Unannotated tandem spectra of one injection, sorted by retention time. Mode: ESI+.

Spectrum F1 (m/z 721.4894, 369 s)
719.4873 : 999, 184.0536 : 460, 591.3498 : 403, 447.2305 : 392, 577.3711 : 304, 561.3750 : 302, 718.4893 : 284, 559.3610 : 190, 589.3356 : 183, 479.2551 : 182, 592.3558 : 180, 423.2306 : 178, 687.4801 : 137, 549.4857 : 132, 575.3849 : 130, 578.3710 : 127, 547.3602 : 124, 421.2158 : 111, 531.3661 : 109, 562.3807 : 103, 448.2345 : 97, 461.2471 : 95

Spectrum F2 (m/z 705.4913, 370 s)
184.0541 : 999, 705.4900 : 170, 703.4751 : 154, 561.3737 : 129, 575.3519 : 84, 185.0574 : 72, 615.3848 : 60, 562.3773 : 48

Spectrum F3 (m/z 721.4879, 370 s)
719.5015 : 999, 184.0544 : 275, 447.2305 : 251, 591.3506 : 238, 718.4877 : 209, 559.3594 : 200, 577.3697 : 136, 560.3649 : 111, 319.2135 : 105, 423.2620 : 94, 547.3593 : 91, 561.3658 : 86, 479.2549 : 86, 423.2270 : 83, 448.2346 : 80, 573.3764 : 77, 592.3474 : 69, 701.4530 : 68, 557.3868 : 68, 589.3394 : 68, 549.4861 : 62, 335.1369 : 61

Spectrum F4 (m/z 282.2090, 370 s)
282.2097 : 999, 134.0721 : 770, 211.1187 : 121, 135.0761 : 63, 210.1116 : 60

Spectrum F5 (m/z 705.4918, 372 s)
184.0540 : 999, 703.4755 : 172, 575.3545 : 159, 705.4894 : 121, 559.3594 : 112, 615.3864 : 58, 185.0576 : 54, 702.4636 : 48, 561.3716 : 47, 576.3571 : 45, 560.3644 : 43

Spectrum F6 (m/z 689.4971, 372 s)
689.4966 : 999, 687.4814 : 595, 391.2379 : 93, 335.2096 : 84, 561.3758 : 77, 575.3916 : 57, 184.0537 : 46, 686.4690 : 35, 392.2410 : 34, 333.1968 : 31, 562.3765 : 31, 389.2235 : 26

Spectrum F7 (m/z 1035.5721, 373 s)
1035.5715 : 999, 1002.5723 : 699, 969.5755 : 434, 1003.5778 : 402, 970.5812 : 354, 259.1548 : 331, 593.2762 : 295, 561.2678 : 213, 489.2046 : 153, 694.3687 : 138, 1004.5838 : 137, 594.2792 : 137, 766.4271 : 128, 971.5851 : 126, 937.5809 : 123, 528.2657 : 113, 260.1574 : 109, 693.3622 : 109, 709.3569 : 106, 936.5760 : 106, 341.1100 : 100, 545.2682 : 90

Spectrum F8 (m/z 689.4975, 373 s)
687.4818 : 999, 689.4962 : 821, 561.3748 : 155, 575.3889 : 105, 391.2387 : 90, 686.4708 : 86, 335.2089 : 81, 562.3774 : 66, 184.0541 : 63, 389.2234 : 40

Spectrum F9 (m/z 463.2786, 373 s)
463.2776 : 999, 355.2162 : 351, 356.2187 : 74

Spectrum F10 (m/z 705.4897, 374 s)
184.0540 : 999, 703.4766 : 232, 559.3597 : 149, 575.3536 : 136, 705.4897 : 90, 573.3387 : 82, 576.3596 : 62, 185.0562 : 62, 560.3625 : 56, 702.4668 : 41

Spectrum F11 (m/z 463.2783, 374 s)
463.2778 : 999, 355.2161 : 392, 356.2193 : 97

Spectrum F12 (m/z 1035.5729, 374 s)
1035.5697 : 999, 1002.5733 : 762, 1003.5808 : 444, 969.5777 : 374, 970.5804 : 296, 259.1565 : 246, 561.2656 : 242, 593.2753 : 232, 489.2070 : 180, 971.5823 : 135, 1004.5881 : 130, 709.3615 : 128, 936.5789 : 117, 693.3606 : 114, 260.1586 : 114, 937.5834 : 113, 766.4260 : 110, 594.2808 : 98, 732.4197 : 92, 528.2678 : 91, 490.2101 : 85, 694.3688 : 85

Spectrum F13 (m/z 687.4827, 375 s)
687.4810 : 999, 685.4657 : 411, 561.3731 : 150, 575.3890 : 87, 391.2380 : 82, 562.3769 : 51, 319.2145 : 48, 335.2109 : 40, 259.1530 : 36, 576.3892 : 33, 282.2653 : 31, 684.4607 : 29, 184.0553 : 26, 317.1984 : 24, 559.3539 : 24, 375.2448 : 24, 333.1929 : 23, 389.2237 : 22, 331.1794 : 22, 263.1136 : 19, 95.0573 : 18, 667.6459 : 17

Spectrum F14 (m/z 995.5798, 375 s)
259.1559 : 999, 237.0967 : 728, 703.4075 : 413, 293.1626 : 267, 995.5809 : 195, 411.2318 : 193, 209.0996 : 175, 704.4084 : 169, 260.1592 : 161, 219.0860 : 128, 238.1003 : 119, 992.7427 : 109, 275.1516 : 103, 669.3989 : 94, 463.2799 : 89, 974.7291 : 85, 992.6370 : 83, 647.3453 : 82, 993.6352 : 82, 209.1375 : 73, 993.7376 : 72, 277.2090 : 71

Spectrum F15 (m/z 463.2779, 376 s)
463.2777 : 999, 355.2166 : 386, 356.2195 : 108

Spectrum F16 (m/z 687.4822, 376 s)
687.4816 : 999, 685.4662 : 521, 561.3755 : 92, 335.2094 : 80, 391.2380 : 80, 319.2142 : 55, 575.3942 : 52, 562.3776 : 51, 184.0537 : 34, 559.3614 : 32, 375.2432 : 30, 333.1930 : 29, 573.3782 : 28, 331.1771 : 28, 282.2653 : 26, 389.2215 : 26

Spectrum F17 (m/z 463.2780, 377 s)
463.2778 : 999, 355.2159 : 364, 356.2188 : 83, 140.0462 : 34, 168.0435 : 20, 373.2278 : 19, 131.0232 : 15

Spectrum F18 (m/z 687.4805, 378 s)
687.4798 : 999, 685.4659 : 969, 573.3737 : 162, 559.3581 : 155, 335.2109 : 145, 319.2149 : 89, 560.3640 : 75, 391.2369 : 73, 282.2653 : 70, 184.0547 : 56, 574.3759 : 51, 666.6355 : 47

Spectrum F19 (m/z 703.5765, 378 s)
184.0539 : 999, 575.3553 : 117, 701.4617 : 84, 185.0575 : 65, 463.2620 : 62

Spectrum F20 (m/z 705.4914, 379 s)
184.0540 : 999, 575.3528 : 152, 705.4935 : 133, 703.4753 : 83, 185.0567 : 59, 463.2646 : 51, 576.3574 : 43

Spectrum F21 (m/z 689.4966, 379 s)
689.4966 : 999, 687.4828 : 445, 686.4681 : 187, 335.2104 : 115, 391.2358 : 88, 548.5387 : 35, 184.0545 : 35, 319.2173 : 33, 526.4385 : 27, 530.5310 : 26, 561.3619 : 24, 560.3577 : 23, 336.2165 : 23, 121.0744 : 21, 392.2439 : 20, 235.1159 : 20, 517.3470 : 19, 559.3604 : 19, 574.3771 : 18

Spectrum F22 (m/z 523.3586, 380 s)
523.3572 : 999, 521.3444 : 132, 109.0739 : 128, 520.4338 : 123, 521.4391 : 83, 208.0434 : 64, 135.0926 : 52, 277.2023 : 52, 107.0573 : 49, 313.2668 : 40, 208.1864 : 40, 211.0769 : 40, 267.1056 : 40, 229.1283 : 39, 283.2534 : 39, 147.0925 : 35, 221.1049 : 31, 133.0759 : 29, 184.0751 : 28, 483.3748 : 27, 203.1613 : 25, 227.1097 : 25

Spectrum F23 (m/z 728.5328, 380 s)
184.0543 : 999, 260.2241 : 302, 548.4661 : 285, 276.2214 : 273, 272.2467 : 243, 294.2318 : 166, 530.4525 : 164, 243.1954 : 153, 549.4712 : 151, 725.4602 : 139, 532.4726 : 117, 633.3987 : 115, 364.3165 : 112, 336.2779 : 110, 167.1226 : 109, 278.2339 : 108, 349.2219 : 106, 348.2820 : 104, 275.2206 : 100, 514.4611 : 99, 261.2096 : 98, 273.2500 : 92

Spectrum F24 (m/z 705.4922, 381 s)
184.0540 : 999, 575.3550 : 340, 705.4911 : 208, 576.3579 : 144, 703.4756 : 139, 463.2603 : 69, 185.0572 : 56, 335.2111 : 53, 687.4832 : 48

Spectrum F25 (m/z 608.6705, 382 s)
608.6689 : 999, 296.3206 : 176, 352.3854 : 171, 547.2338 : 159, 590.6604 : 59, 548.2350 : 47, 297.3214 : 43, 353.3900 : 34, 591.6619 : 32, 437.3405 : 31, 579.2613 : 22, 163.1288 : 21, 549.2304 : 20, 277.2020 : 20, 184.0544 : 19, 93.0416 : 18, 119.0600 : 18, 575.2285 : 18, 606.4317 : 17, 605.4325 : 16, 97.0726 : 16, 606.6648 : 15

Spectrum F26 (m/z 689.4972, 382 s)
689.4980 : 999, 687.4814 : 248, 335.2109 : 116, 391.2391 : 77, 686.4694 : 34, 184.0542 : 28, 319.2149 : 21, 548.5358 : 20, 336.2147 : 20, 530.5286 : 16, 208.1893 : 16, 109.0728 : 14, 309.1556 : 14, 333.1946 : 14, 549.3726 : 14, 375.2400 : 13, 321.2275 : 13, 337.2249 : 13, 392.2422 : 13, 377.2597 : 12, 526.4431 : 11, 575.3953 : 11

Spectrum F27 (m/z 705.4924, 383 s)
184.0538 : 999, 575.3544 : 334, 705.4927 : 191, 703.4783 : 190, 576.3590 : 145, 605.4025 : 100, 547.3572 : 76, 185.0573 : 58, 463.2646 : 47, 577.3640 : 44, 335.2110 : 41

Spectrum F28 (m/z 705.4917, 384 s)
184.0540 : 999, 605.4019 : 250, 703.4788 : 236, 575.3538 : 162, 705.4933 : 117, 606.4059 : 95, 576.3588 : 66, 549.3720 : 59, 547.3589 : 57, 185.0571 : 55

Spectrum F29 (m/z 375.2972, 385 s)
375.2963 : 999, 250.1574 : 823, 249.1498 : 679, 235.1332 : 493, 251.1638 : 400, 157.0795 : 367, 195.0987 : 331, 209.1153 : 301, 223.1314 : 273, 208.1085 : 169, 221.1159 : 145, 236.1356 : 143, 234.1244 : 134, 211.1323 : 131, 197.1148 : 124, 222.1221 : 121, 181.0820 : 105, 194.0907 : 103, 196.1073 : 102, 207.1004 : 102, 210.1215 : 101, 155.0652 : 90

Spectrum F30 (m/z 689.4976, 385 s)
687.4812 : 999, 689.4968 : 631, 391.2394 : 94, 335.2098 : 66, 319.2159 : 53, 686.4689 : 48, 184.0545 : 45, 375.2429 : 44, 599.3914 : 43

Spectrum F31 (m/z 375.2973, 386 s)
375.2970 : 999, 249.1487 : 746, 235.1320 : 715, 250.1567 : 713, 251.1642 : 477, 209.1145 : 342, 157.0789 : 340, 195.0986 : 328, 223.1311 : 324, 234.1240 : 239, 208.1079 : 236, 211.1315 : 216, 236.1366 : 172, 207.1005 : 169, 222.1239 : 159, 221.1148 : 147, 210.1187 : 137, 197.1130 : 135, 196.1031 : 106, 193.0813 : 97, 69.0366 : 86, 81.0381 : 81

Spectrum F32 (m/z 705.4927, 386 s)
184.0540 : 999, 605.4018 : 324, 703.4775 : 308, 549.3751 : 165, 705.4893 : 156, 606.4052 : 138, 542.4388 : 115, 550.3773 : 63, 531.3625 : 54, 251.1107 : 50, 185.0584 : 46, 575.3536 : 46, 547.3593 : 45, 587.3911 : 42

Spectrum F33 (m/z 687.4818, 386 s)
687.4818 : 999, 685.4645 : 127, 391.2393 : 81, 319.2137 : 56, 335.2094 : 55, 548.5380 : 36, 375.2449 : 33, 530.5227 : 29, 282.2705 : 26, 184.0549 : 24, 392.2406 : 22, 109.0744 : 21, 599.3849 : 21, 666.6416 : 18, 600.3963 : 17, 333.1963 : 16, 684.4530 : 15, 208.1904 : 15, 320.2185 : 15, 559.3572 : 14, 264.2540 : 14, 547.3605 : 13

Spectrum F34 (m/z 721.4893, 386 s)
491.2595 : 999, 549.3726 : 784, 719.5002 : 773, 435.2313 : 693, 721.4868 : 571, 184.0530 : 511, 492.2614 : 326, 274.2417 : 308, 589.3337 : 294, 591.3516 : 289, 436.2312 : 256, 211.0430 : 251, 605.4028 : 250, 550.3784 : 221, 323.1357 : 211, 718.5015 : 209, 621.3911 : 208, 257.2129 : 195, 423.2303 : 194, 295.1399 : 193, 565.3675 : 192, 275.2216 : 190

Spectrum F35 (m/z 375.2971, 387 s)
375.2972 : 999, 249.1491 : 794, 250.1556 : 549, 235.1332 : 538, 251.1642 : 484, 209.1151 : 444, 157.0786 : 433, 223.1314 : 299, 195.0975 : 249, 236.1364 : 243, 211.1308 : 218, 234.1249 : 175, 181.0783 : 154, 208.1076 : 144, 221.1167 : 144, 196.1047 : 129, 207.1001 : 121, 182.0895 : 110, 69.0368 : 103, 210.1209 : 99, 159.0969 : 96, 247.1339 : 95

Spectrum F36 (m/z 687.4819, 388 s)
687.4819 : 999, 685.4663 : 144, 391.2385 : 63, 319.2159 : 62, 375.2456 : 44, 548.5400 : 43, 530.5247 : 38, 335.2082 : 36, 184.0537 : 32, 282.2697 : 31, 684.4525 : 31, 599.3911 : 30, 208.1880 : 30, 559.3637 : 26, 547.3591 : 20, 331.1801 : 18, 320.2172 : 16, 333.2018 : 16, 317.2012 : 15, 264.2538 : 15, 666.6371 : 15, 573.3739 : 14

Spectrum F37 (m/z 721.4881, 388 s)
435.2303 : 999, 549.3732 : 771, 184.0538 : 625, 719.4991 : 554, 491.2589 : 518, 721.4885 : 312, 550.3798 : 265, 603.3870 : 250, 436.2356 : 232, 591.3505 : 229, 295.1396 : 229, 323.1383 : 217, 547.3608 : 195, 259.1540 : 191, 453.2422 : 179, 592.3533 : 177, 492.2649 : 156, 565.3713 : 153, 138.0059 : 135, 517.3499 : 134, 223.1151 : 125, 549.4868 : 125

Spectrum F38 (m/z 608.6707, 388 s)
608.6696 : 999, 296.3206 : 199, 352.3853 : 188, 177.0342 : 82, 590.6611 : 60, 353.3903 : 50, 507.3589 : 41, 297.3216 : 35, 547.2298 : 28, 591.6645 : 28, 300.3165 : 22, 145.0066 : 20, 109.0729 : 19, 606.6639 : 18, 277.2048 : 13, 313.2647 : 13, 338.3696 : 13, 606.4184 : 13, 319.2114 : 13, 279.2211 : 13, 135.0888 : 12, 605.4240 : 12

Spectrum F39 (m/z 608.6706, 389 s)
608.6702 : 999, 296.3207 : 190, 177.0349 : 186, 352.3843 : 154, 590.6615 : 61, 353.3893 : 56, 145.0058 : 37, 297.3246 : 34, 591.6628 : 31, 507.3648 : 29, 178.0373 : 24, 277.2036 : 13, 356.3830 : 13, 313.2682 : 13, 547.2310 : 13, 605.3920 : 13, 606.4370 : 12, 145.0777 : 11, 606.4050 : 11, 109.0734 : 10, 605.4394 : 10, 317.1987 : 10

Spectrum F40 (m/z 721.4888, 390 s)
549.3739 : 999, 435.2308 : 703, 184.0545 : 627, 295.1403 : 479, 719.5060 : 466, 547.3618 : 331, 550.3797 : 299, 721.4923 : 298, 603.3829 : 247, 319.2159 : 239, 491.2582 : 235, 436.2361 : 218, 453.2437 : 200, 447.2672 : 175, 718.4980 : 165, 549.4893 : 162, 548.3627 : 157, 565.3696 : 148, 313.2645 : 147, 630.4060 : 140, 198.0306 : 136, 251.1098 : 109

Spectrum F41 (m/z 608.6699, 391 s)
608.6704 : 999, 177.0348 : 491, 352.3862 : 198, 547.2693 : 173, 296.3201 : 156, 145.0057 : 98, 507.3647 : 77, 548.2699 : 73, 353.3869 : 65, 590.6595 : 65, 297.3240 : 63, 178.0396 : 47, 591.6635 : 29, 300.3143 : 27, 461.2304 : 23, 317.1967 : 22, 356.3791 : 22, 393.3419 : 22, 606.4242 : 21, 117.0078 : 21

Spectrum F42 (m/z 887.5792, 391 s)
887.5799 : 999, 575.2649 : 977, 885.5669 : 599, 576.2698 : 474, 515.2414 : 329, 184.0546 : 146, 884.6053 : 125, 577.2695 : 124, 547.2662 : 123, 516.2432 : 108, 773.4912 : 88, 109.0735 : 87, 731.4738 : 85, 259.1550 : 80, 733.4550 : 80, 743.4813 : 76, 717.4548 : 75, 869.5781 : 75, 885.7184 : 70, 277.2038 : 66, 729.4602 : 64, 559.3530 : 63

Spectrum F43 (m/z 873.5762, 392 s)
871.5820 : 999, 873.5795 : 736, 593.2737 : 448, 717.4574 : 243, 533.2546 : 183, 592.2658 : 182, 594.2774 : 172, 870.5859 : 154, 184.0550 : 152, 745.4480 : 151, 718.4669 : 140, 773.4871 : 123, 377.3125 : 114, 746.4576 : 112, 719.4662 : 106, 545.3430 : 98, 335.2109 : 85, 857.5829 : 84, 531.3652 : 82, 277.2066 : 81, 869.5695 : 81, 715.4661 : 70

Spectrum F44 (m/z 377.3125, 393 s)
157.0795 : 999, 377.3125 : 539, 159.0949 : 502, 158.0828 : 144, 149.1095 : 139, 253.1818 : 103, 252.1738 : 93, 171.0962 : 87, 251.1664 : 80, 197.1125 : 73, 183.0964 : 68, 160.0988 : 61, 107.0580 : 57, 223.1301 : 55, 211.1301 : 45, 155.0635 : 41, 225.1467 : 41, 237.1511 : 41, 142.0544 : 41, 135.0905 : 40

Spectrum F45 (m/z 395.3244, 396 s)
211.1306 : 999, 251.1656 : 713, 157.0792 : 540, 197.1142 : 492, 83.0543 : 485, 213.1460 : 482, 253.1811 : 436, 225.1492 : 431, 185.1129 : 381, 199.1295 : 364, 145.0794 : 357, 69.0365 : 355, 195.0976 : 353, 183.0957 : 350, 223.1326 : 340, 159.0955 : 329, 293.2147 : 326, 377.3133 : 316, 107.0579 : 304, 237.1488 : 287, 143.0625 : 285, 209.1141 : 279

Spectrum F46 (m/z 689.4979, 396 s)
689.4971 : 999, 559.3574 : 703, 601.4069 : 454, 687.4788 : 391, 560.3622 : 264, 671.4866 : 251, 686.4572 : 233, 561.3714 : 187, 602.4087 : 180, 319.2145 : 156, 447.2659 : 145, 672.4880 : 131, 391.2342 : 102, 434.2608 : 100, 517.3486 : 96, 375.2428 : 94, 535.3572 : 85, 686.9547 : 84, 475.2628 : 84, 184.0534 : 82, 449.2828 : 80, 548.5377 : 77

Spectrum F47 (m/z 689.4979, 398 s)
689.4990 : 999, 559.3596 : 749, 687.4799 : 412, 560.3611 : 307, 601.4106 : 278, 686.4543 : 233, 561.3740 : 193, 599.3907 : 180, 319.2132 : 156, 671.4893 : 148, 391.2360 : 145, 447.2671 : 114, 672.4888 : 99, 535.3610 : 97, 602.4123 : 94, 375.2428 : 86, 449.2830 : 83, 686.9537 : 82, 211.0426 : 76, 184.0549 : 74, 530.5288 : 74, 548.5372 : 74

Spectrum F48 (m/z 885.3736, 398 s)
885.3721 : 999, 441.3673 : 929, 119.0595 : 640, 767.2903 : 584, 442.3712 : 441, 807.3242 : 395, 575.2635 : 349, 689.2448 : 286, 768.2952 : 278, 649.2112 : 274, 808.3278 : 226, 883.5881 : 149, 690.2490 : 122, 515.2425 : 107, 576.2675 : 106, 650.2157 : 105, 377.0475 : 89, 443.3727 : 84, 495.1323 : 83, 571.1631 : 82, 769.2964 : 78, 809.3296 : 73

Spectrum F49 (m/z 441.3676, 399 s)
441.3673 : 999, 439.3517 : 602, 287.2265 : 170, 149.0734 : 121, 233.1749 : 86, 135.0924 : 79, 189.1447 : 78, 121.0754 : 58, 109.0744 : 55, 191.1607 : 51, 235.1549 : 51, 95.0564 : 50, 137.1082 : 49, 215.1625 : 48, 123.0911 : 47, 288.2275 : 47, 175.1282 : 47, 149.1099 : 46, 423.3581 : 44, 177.1432 : 42, 207.1570 : 42, 133.0772 : 41

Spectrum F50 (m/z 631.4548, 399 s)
501.3160 : 999, 317.1973 : 480, 631.4553 : 476, 207.0821 : 383, 502.3186 : 300, 389.2235 : 167, 233.0994 : 164, 221.0990 : 161, 319.2138 : 144, 305.1252 : 136, 261.1318 : 125, 318.2021 : 94, 613.4464 : 93, 333.1927 : 91, 629.4393 : 90, 529.3511 : 80, 614.4477 : 71, 503.3254 : 65, 337.2280 : 64, 375.2056 : 62, 263.1121 : 61, 291.1065 : 60

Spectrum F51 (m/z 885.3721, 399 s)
885.3721 : 999, 119.0593 : 745, 575.2639 : 645, 767.2924 : 578, 807.3239 : 489, 689.2406 : 360, 768.2958 : 331, 649.2174 : 277, 883.5908 : 249, 808.3298 : 243, 515.2424 : 223, 576.2690 : 181, 690.2507 : 165, 650.2141 : 125, 91.0253 : 123, 769.2991 : 117, 571.1644 : 107, 377.0490 : 102, 882.5870 : 95, 741.4952 : 91, 729.2712 : 90, 455.0995 : 82

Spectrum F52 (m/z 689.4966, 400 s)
689.4940 : 999, 687.4803 : 789, 599.3900 : 418, 557.3429 : 345, 559.3573 : 321, 686.4584 : 194, 560.3640 : 188, 561.3747 : 161, 319.2119 : 151, 558.3491 : 140, 184.0546 : 136, 686.9550 : 133, 669.4750 : 131, 317.1985 : 131, 600.3971 : 117, 208.1883 : 111, 335.2093 : 102, 548.5344 : 100, 391.2353 : 99, 445.2487 : 98, 211.0392 : 94, 447.2698 : 91

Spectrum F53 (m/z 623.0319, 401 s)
623.0321 : 999, 540.0038 : 935, 477.9858 : 370, 558.0155 : 318, 475.9892 : 228, 393.9641 : 208, 455.9829 : 184, 413.9720 : 134, 415.9666 : 120, 331.9440 : 104, 541.0062 : 102, 620.7072 : 98, 351.9515 : 83, 289.9314 : 58, 457.9802 : 57, 353.9478 : 49, 290.9164 : 42, 269.9234 : 40, 287.9363 : 40, 291.9258 : 38

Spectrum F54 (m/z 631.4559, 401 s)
501.3155 : 999, 317.1985 : 433, 631.4557 : 349, 502.3191 : 310, 207.0806 : 281, 233.0995 : 117, 613.4501 : 114, 613.4771 : 110, 261.1329 : 97, 319.2127 : 97, 305.1254 : 96, 277.2035 : 95, 389.2227 : 95, 179.1233 : 80, 318.2050 : 75, 337.2617 : 75, 261.2078 : 72, 355.0628 : 71, 614.4815 : 66, 337.2261 : 59, 333.1973 : 58, 208.0854 : 57

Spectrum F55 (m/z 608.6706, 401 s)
608.6706 : 999, 296.3200 : 196, 352.3847 : 190, 547.2689 : 168, 548.2720 : 61, 590.6578 : 59, 297.3221 : 56, 353.3881 : 51, 591.6666 : 33, 300.3145 : 27, 317.1969 : 21, 356.3826 : 17, 549.2768 : 17, 109.0734 : 15, 277.2044 : 14, 338.3701 : 13, 282.3011 : 13, 461.2302 : 12, 324.3536 : 12, 319.2129 : 12, 605.4252 : 10, 606.4411 : 10

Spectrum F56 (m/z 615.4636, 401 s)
615.4586 : 999, 317.1990 : 374, 321.2300 : 365, 613.4408 : 208, 319.2127 : 136, 597.4499 : 111, 318.2019 : 86, 598.4505 : 72, 322.2342 : 63, 320.2169 : 31, 119.0603 : 29, 612.4354 : 23, 303.2165 : 23, 612.5020 : 20, 207.0842 : 20, 133.0767 : 19, 307.1429 : 18, 335.2177 : 18, 277.2044 : 18, 195.0824 : 17, 159.0706 : 16, 161.1086 : 16

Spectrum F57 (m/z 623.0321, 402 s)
623.0312 : 999, 540.0032 : 986, 477.9849 : 354, 558.0152 : 306, 455.9835 : 206, 393.9637 : 204, 475.9890 : 202, 413.9709 : 133, 415.9666 : 115, 620.7056 : 115, 331.9435 : 99, 541.0063 : 91, 351.9521 : 69, 457.9800 : 61, 289.9311 : 58, 290.9157 : 44, 353.9480 : 41, 559.0200 : 40

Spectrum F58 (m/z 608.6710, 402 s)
608.6694 : 999, 296.3200 : 205, 352.3863 : 194, 590.6596 : 77, 353.3882 : 54, 297.3242 : 52, 591.6630 : 30, 300.3158 : 26, 356.3799 : 26, 547.2676 : 19, 319.2150 : 17, 324.3540 : 14, 338.3732 : 12, 606.6655 : 12, 277.2026 : 12, 395.2372 : 11, 491.3727 : 10, 548.2726 : 9, 109.0735 : 9, 354.3931 : 9, 317.1999 : 9

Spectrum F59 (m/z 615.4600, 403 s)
615.4578 : 999, 317.1982 : 413, 613.4452 : 329, 321.2285 : 289, 319.2137 : 264, 318.2008 : 136, 597.4458 : 123, 320.2198 : 68, 322.2317 : 53, 598.4517 : 45, 335.2117 : 36, 263.1518 : 24, 83.0560 : 21, 109.0747 : 21, 515.3687 : 20, 303.2168 : 19, 91.0241 : 18, 177.0369 : 18, 599.4695 : 17

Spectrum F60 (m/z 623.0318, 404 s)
623.0312 : 999, 540.0040 : 932, 477.9851 : 327, 558.0150 : 310, 393.9637 : 188, 475.9906 : 180, 455.9820 : 167, 541.0071 : 127, 415.9656 : 119, 620.7068 : 116, 413.9708 : 112, 331.9441 : 103, 351.9519 : 70, 478.9851 : 47, 289.9305 : 46, 353.9458 : 46

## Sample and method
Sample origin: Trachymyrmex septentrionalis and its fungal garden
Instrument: impact HD
Sample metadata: chamber: top; latitude and longitude as deposited: 39.71 N, 74.56 W; extract: dichloromethane:methanol 2:1; material: fungus garden
Project: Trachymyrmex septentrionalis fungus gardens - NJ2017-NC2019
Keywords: Trachymyrmex septentrionalis, Fungus garden, Fungus-growing ants
